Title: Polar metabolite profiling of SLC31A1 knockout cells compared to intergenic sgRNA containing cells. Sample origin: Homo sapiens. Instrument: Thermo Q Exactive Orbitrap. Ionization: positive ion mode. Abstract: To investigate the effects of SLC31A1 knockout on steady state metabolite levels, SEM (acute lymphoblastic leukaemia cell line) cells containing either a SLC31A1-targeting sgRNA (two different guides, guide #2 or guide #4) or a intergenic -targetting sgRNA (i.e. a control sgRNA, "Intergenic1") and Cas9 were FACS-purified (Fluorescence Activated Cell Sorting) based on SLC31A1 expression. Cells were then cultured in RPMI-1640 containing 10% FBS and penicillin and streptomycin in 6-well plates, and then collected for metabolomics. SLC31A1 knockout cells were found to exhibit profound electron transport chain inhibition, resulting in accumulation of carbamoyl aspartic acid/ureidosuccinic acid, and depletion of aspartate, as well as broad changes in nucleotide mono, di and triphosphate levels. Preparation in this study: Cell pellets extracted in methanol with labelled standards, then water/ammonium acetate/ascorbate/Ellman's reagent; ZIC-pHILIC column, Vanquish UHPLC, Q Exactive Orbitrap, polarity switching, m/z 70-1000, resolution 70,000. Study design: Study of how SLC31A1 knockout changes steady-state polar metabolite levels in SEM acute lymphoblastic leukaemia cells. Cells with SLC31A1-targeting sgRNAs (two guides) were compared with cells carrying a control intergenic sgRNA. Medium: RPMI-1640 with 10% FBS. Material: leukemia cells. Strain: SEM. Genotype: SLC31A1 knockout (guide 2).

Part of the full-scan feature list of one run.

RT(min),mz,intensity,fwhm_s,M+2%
9.31,191.040,5.9e5,10,-
9.31,152.032,3.3e5,10,-
9.31,428.036,2.7e5,12,-
9.31,663.452,2.6e5,12,-
9.31,210.072,1.3e5,10,-
9.31,175.090,1.2e5,12,-
9.33,542.068,4.9e5,13,-
9.33,358.163,3.7e5,12,-
9.33,168.138,3.2e5,29,-
9.33,85.052,2.7e5,8,-
9.33,315.115,2.0e5,7,-
9.33,85.028,2.0e5,13,-
9.33,315.127,1.9e5,6,-
9.33,524.057,1.6e5,10,-
9.33,190.118,1.6e5,9,-
9.33,125.038,1.3e5,23,-
9.33,85.041,1.1e5,6,-
9.33,416.001,1.0e5,17,-
9.34,235.634,6.7e5,12,-
9.34,225.053,6.2e5,13,-
9.34,293.145,4.9e5,9,-
9.34,112.039,2.5e5,16,-
9.34,272.171,2.3e5,20,-
9.34,75.031,1.5e5,12,-
9.34,318.079,1.3e5,15,-
9.34,185.960,1.2e5,16,-
9.34,252.144,1.1e5,13,-
9.34,251.000,1.1e5,16,-
9.36,130.010,9.6e5,10,-
9.36,220.081,7.3e5,10,-
9.36,173.092,1.4e5,10,-
9.36,259.092,1.2e5,13,-
9.38,502.064,1.5e5,17,-
9.38,127.021,1.2e5,7,-
9.40,130.090,8.4e5,14,-
9.40,169.986,7.1e5,15,-
9.40,167.048,4.5e5,10,-
9.40,398.032,2.1e5,9,-
9.40,108.011,1.7e5,12,-
9.40,273.018,1.5e5,7,-
